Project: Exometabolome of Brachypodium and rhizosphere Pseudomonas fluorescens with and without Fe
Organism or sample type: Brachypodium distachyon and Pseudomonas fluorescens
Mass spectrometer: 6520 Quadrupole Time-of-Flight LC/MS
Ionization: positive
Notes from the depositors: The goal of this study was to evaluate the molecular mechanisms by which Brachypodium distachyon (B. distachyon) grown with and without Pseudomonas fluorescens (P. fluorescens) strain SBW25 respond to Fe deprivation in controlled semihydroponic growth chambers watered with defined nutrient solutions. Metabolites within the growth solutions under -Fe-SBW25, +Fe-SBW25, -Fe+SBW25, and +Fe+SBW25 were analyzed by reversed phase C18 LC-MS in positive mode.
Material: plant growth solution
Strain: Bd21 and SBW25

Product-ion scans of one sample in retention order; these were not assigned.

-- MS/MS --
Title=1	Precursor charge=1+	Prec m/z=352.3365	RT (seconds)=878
#m/e	Height
55.054	0.091
59.031	1.000
60.030	0.091
61.009	0.269
61.026	0.108
62.989	0.087
71.087	0.087
73.046	0.441
75.025	0.128
83.083	0.072
85.046	0.096
91.056	0.089
192.852	0.076

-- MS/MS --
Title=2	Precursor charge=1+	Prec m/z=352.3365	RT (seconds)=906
#m/e	Height
59.030	1.000
59.054	0.056
60.033	0.225
61.010	0.161
69.071	0.215
73.045	0.349
75.025	0.422
77.041	0.359
83.085	0.604
87.060	0.329
87.113	0.063
92.056	0.156
93.034	0.156
99.060	0.383
101.079	0.205
119.089	0.399
175.017	0.199
336.277	0.044

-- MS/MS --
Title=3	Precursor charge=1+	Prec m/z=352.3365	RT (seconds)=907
#m/e	Height
55.053	0.133
59.030	1.000
59.052	0.055
59.063	0.048
61.026	0.126
67.056	0.132
73.047	0.255
77.041	0.080
87.060	0.137
91.055	0.133
123.082	0.120
131.083	0.091
183.850	0.123
210.959	0.128
210.990	0.085
274.189	0.108
329.360	0.044

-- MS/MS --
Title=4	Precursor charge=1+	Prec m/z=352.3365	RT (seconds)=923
#m/e	Height
55.055	0.113
57.067	0.117
59.030	1.000
61.010	0.198
73.043	0.066
75.025	0.122
77.040	0.262
85.049	0.113
91.057	0.227
178.893	0.119
178.944	0.049
282.810	0.096

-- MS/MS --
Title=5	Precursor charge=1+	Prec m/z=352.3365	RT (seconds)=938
#m/e	Height
59.030	1.000
65.039	0.058
73.046	0.387
75.026	0.120
77.040	0.120
83.083	0.049
87.060	0.052
99.042	0.058
100.063	0.061
194.922	0.062
208.857	0.059
334.772	0.060

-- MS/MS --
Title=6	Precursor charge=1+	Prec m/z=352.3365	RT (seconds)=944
#m/e	Height
55.055	0.178
59.031	1.000
73.045	0.622
75.026	0.190
77.042	0.175
85.045	0.182
87.062	0.585
91.056	0.498
93.038	0.190
99.063	0.362
100.057	0.197
103.073	0.174
113.077	0.348
129.107	0.352
203.223	0.175
263.071	0.176
288.825	0.177
309.146	0.195

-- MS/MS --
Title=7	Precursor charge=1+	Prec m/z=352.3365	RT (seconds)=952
#m/e	Height
57.068	0.157
59.030	0.734
59.987	0.069
73.046	1.000
73.082	0.066
75.026	0.703
77.041	0.118
79.022	0.141
91.057	0.540
93.038	0.149
97.101	0.181
105.073	0.294
128.090	0.159
129.097	0.158
185.169	0.145
210.837	0.145
241.231	0.141
250.259	0.111

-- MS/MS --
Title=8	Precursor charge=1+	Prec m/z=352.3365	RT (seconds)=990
#m/e	Height
59.031	1.000
59.063	0.060
60.032	0.107
61.011	0.103
69.069	0.054
73.046	0.057
77.040	0.117
81.068	0.059
91.055	0.056
151.086	0.056

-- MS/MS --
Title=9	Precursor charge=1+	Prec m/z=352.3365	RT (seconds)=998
#m/e	Height
55.053	0.144
55.933	0.058
57.015	0.179
59.030	1.000
59.063	0.048
73.046	0.176
76.030	0.091
77.043	0.178
79.021	0.088
95.016	0.088
256.859	0.088
308.853	0.086
342.194	0.081

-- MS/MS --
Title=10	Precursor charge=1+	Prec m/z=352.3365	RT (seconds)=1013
#m/e	Height
55.052	0.153
59.031	1.000
59.072	0.081
61.028	0.159
69.067	0.111
71.083	0.097
73.046	0.071
74.045	0.153
77.040	0.077
81.071	0.157
84.088	0.153
86.105	0.171
92.056	0.162
93.036	0.158
93.056	0.175
111.045	0.151
123.077	0.169
192.853	0.157

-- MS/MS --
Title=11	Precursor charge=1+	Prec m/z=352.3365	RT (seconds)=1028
#m/e	Height
59.031	1.000
59.953	0.097
60.030	0.316
71.083	0.190
73.046	0.652
75.025	0.659
76.027	0.221
77.041	0.449
85.028	0.216
87.061	0.313
88.066	0.207
97.102	0.290
101.058	0.206
101.076	0.214
105.071	0.210
119.087	0.212
129.107	0.147
318.086	0.112

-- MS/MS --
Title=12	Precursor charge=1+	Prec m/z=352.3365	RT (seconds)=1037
#m/e	Height
59.031	1.000
59.063	0.075
60.032	0.058
62.988	0.123
68.059	0.158
74.050	0.158
75.026	0.320
77.041	0.474
83.928	0.174
93.035	0.273
93.961	0.043
99.061	0.160
210.862	0.163
233.747	0.090
247.851	0.173
317.299	0.083
332.719	0.062

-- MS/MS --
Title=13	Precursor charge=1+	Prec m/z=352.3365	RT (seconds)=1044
#m/e	Height
57.015	0.163
59.031	1.000
59.063	0.048
60.033	0.332
73.046	0.269
75.026	0.165
79.022	0.162
85.046	0.330
91.057	0.163
97.039	0.072
100.055	0.172
194.945	0.085
221.833	0.179
249.015	0.044
270.290	0.050
291.805	0.148
296.096	0.051
318.859	0.167

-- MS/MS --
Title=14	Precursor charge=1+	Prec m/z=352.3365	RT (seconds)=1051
#m/e	Height
55.054	0.494
59.031	0.519
60.030	0.508
61.009	0.668
73.046	1.000
75.027	0.489
78.041	0.256
85.046	0.269
87.062	0.639
93.035	0.492
102.080	0.251
111.114	0.645
119.090	0.171
125.130	0.271
132.995	0.250
141.107	0.255
207.139	0.273
219.028	0.170

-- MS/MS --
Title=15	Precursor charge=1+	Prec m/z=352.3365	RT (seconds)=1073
#m/e	Height
57.071	0.175
59.031	0.523
71.087	0.175
73.047	1.000
75.024	0.357
77.021	0.179
83.084	0.184
87.062	0.784
91.056	0.361
93.035	0.469
99.064	0.182
113.078	0.174
115.091	0.322
172.987	0.177
202.104	0.175
225.038	0.184
227.216	0.324
329.316	0.175

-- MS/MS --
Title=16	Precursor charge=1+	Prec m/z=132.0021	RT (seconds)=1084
#m/e	Height
55.934	0.283
56.963	0.136
60.986	0.945
61.042	0.158
61.093	0.128
64.942	0.281
72.936	0.614
78.041	0.287
78.996	0.568
79.055	0.244
88.905	0.108
90.974	0.141
92.073	0.091
92.900	0.334
97.008	1.000
105.069	0.284
107.050	0.293
119.072	0.282

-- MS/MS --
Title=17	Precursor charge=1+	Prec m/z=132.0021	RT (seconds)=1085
#m/e	Height
51.023	0.383
51.052	0.041
60.987	1.000
61.019	0.077
61.083	0.061
62.982	0.172
64.924	0.124
65.097	0.042
67.992	0.045
69.012	0.042
72.935	0.333
77.037	0.374
97.008	0.190
103.052	0.171

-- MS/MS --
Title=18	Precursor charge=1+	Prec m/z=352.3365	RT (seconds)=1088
#m/e	Height
59.030	1.000
61.033	0.213
73.046	0.600
75.025	0.843
77.006	0.198
77.040	0.215
91.057	0.206
93.036	0.602
99.060	0.218
101.078	0.422
115.091	0.203
119.087	0.206
127.092	0.223
135.099	0.221
248.890	0.222
251.103	0.173
258.229	0.198
330.888	0.167

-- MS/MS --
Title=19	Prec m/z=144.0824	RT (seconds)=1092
#m/e	Height
53.927	0.115
55.934	0.428
56.963	0.282
57.934	0.764
61.030	0.309
62.981	0.282
65.038	0.277
71.928	0.351
71.950	0.119
72.936	1.000
74.041	0.168
75.025	0.289
77.039	0.277
92.047	0.278
93.037	0.275
94.031	0.291
110.042	0.309
119.083	0.087

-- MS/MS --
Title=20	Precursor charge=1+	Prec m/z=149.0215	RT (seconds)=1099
#m/e	Height
54.040	0.619
57.932	0.192
58.897	0.091
62.982	1.000
63.002	0.077
65.038	0.994
78.998	0.974
79.034	0.080
79.114	0.187
84.979	0.191
90.901	0.619

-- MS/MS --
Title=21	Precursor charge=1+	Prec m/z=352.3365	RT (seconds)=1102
#m/e	Height
55.054	0.118
56.963	0.074
59.030	1.000
59.063	0.053
61.011	0.126
61.026	0.102
73.047	0.127
75.026	0.345
77.040	0.244
81.015	0.113
91.056	0.126
93.034	0.136
94.036	0.120
99.062	0.119
212.030	0.042

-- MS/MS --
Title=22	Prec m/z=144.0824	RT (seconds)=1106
#m/e	Height
52.024	0.247
55.000	0.262
55.934	0.660
57.933	0.111
59.031	0.261
60.936	0.177
60.984	0.283
61.010	0.301
62.981	0.272
71.951	0.263
72.936	0.844
73.080	0.109
74.041	1.000
78.983	0.259
92.053	0.265
99.134	0.152
123.941	0.267
128.059	0.162

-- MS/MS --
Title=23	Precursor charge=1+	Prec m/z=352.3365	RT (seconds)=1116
#m/e	Height
57.067	0.140
59.030	1.000
72.089	0.135
73.047	0.668
74.048	0.135
75.026	0.710
77.041	0.290
83.083	0.110
91.057	0.174
95.087	0.136
99.059	0.146
111.113	0.233
128.091	0.150
143.120	0.128
155.122	0.128
157.139	0.134
244.847	0.140
330.321	0.087

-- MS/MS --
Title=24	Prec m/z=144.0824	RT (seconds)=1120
#m/e	Height
55.933	0.457
55.954	0.190
55.980	0.233
56.941	0.125
57.056	0.398
58.993	0.221
62.007	0.221
70.009	0.127
72.935	0.207
74.042	1.000
75.026	0.404
79.020	0.200
79.983	0.206
80.999	0.290
90.904	0.407
91.052	0.336
93.050	0.197
99.024	0.199

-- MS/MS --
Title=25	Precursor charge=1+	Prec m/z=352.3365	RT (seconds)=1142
#m/e	Height
55.053	0.083
58.013	0.079
58.992	0.078
59.031	1.000
59.063	0.047
61.010	0.080
70.071	0.067
73.046	0.171
74.045	0.078
77.040	0.320
88.076	0.079
93.035	0.047
97.046	0.078
99.061	0.081
192.858	0.048
194.862	0.083
218.221	0.050

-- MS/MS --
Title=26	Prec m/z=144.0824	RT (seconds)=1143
#m/e	Height
56.964	0.124
71.929	0.123
73.942	0.107
74.041	1.000
75.025	0.883
86.048	0.121
88.950	0.127
92.051	0.244
93.036	0.342
99.025	0.551
100.025	0.132
101.021	0.149
102.090	0.126
103.053	0.110
117.033	0.121
130.075	0.121
132.053	0.132
144.083	0.325

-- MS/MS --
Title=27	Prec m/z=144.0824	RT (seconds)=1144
#m/e	Height
53.939	0.262
56.941	0.494
59.017	0.250
59.030	0.304
61.982	0.255
62.004	0.280
63.925	0.047
69.103	0.053
69.982	0.248
74.042	1.000
74.079	0.061
77.038	0.267
91.059	0.248
93.036	0.260
106.089	0.128
111.046	0.253

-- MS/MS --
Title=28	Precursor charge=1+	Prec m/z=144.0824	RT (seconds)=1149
#m/e	Height
55.933	0.342
56.048	0.072
59.930	0.417
71.927	0.190
72.936	0.410
74.041	0.175
75.027	0.827
75.062	0.076
78.995	0.119
86.052	0.207
92.053	0.831
93.037	1.000
97.983	0.135
99.026	0.839
104.071	0.213
104.928	0.205
105.067	0.212
118.076	0.206

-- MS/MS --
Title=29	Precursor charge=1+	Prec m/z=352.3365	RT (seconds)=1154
#m/e	Height
59.030	1.000
59.053	0.072
59.065	0.062
60.034	0.151
61.033	0.101
73.045	0.213
77.041	0.289
79.018	0.058
79.037	0.111
91.057	0.190
95.051	0.100
97.098	0.087
155.036	0.099

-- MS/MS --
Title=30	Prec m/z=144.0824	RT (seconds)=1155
#m/e	Height
55.933	0.057
56.964	0.111
57.015	0.107
60.976	0.111
64.021	0.115
70.995	0.111
74.041	1.000
74.078	0.043
75.024	0.114
92.051	0.089
94.030	0.116
99.026	0.116
115.051	0.110
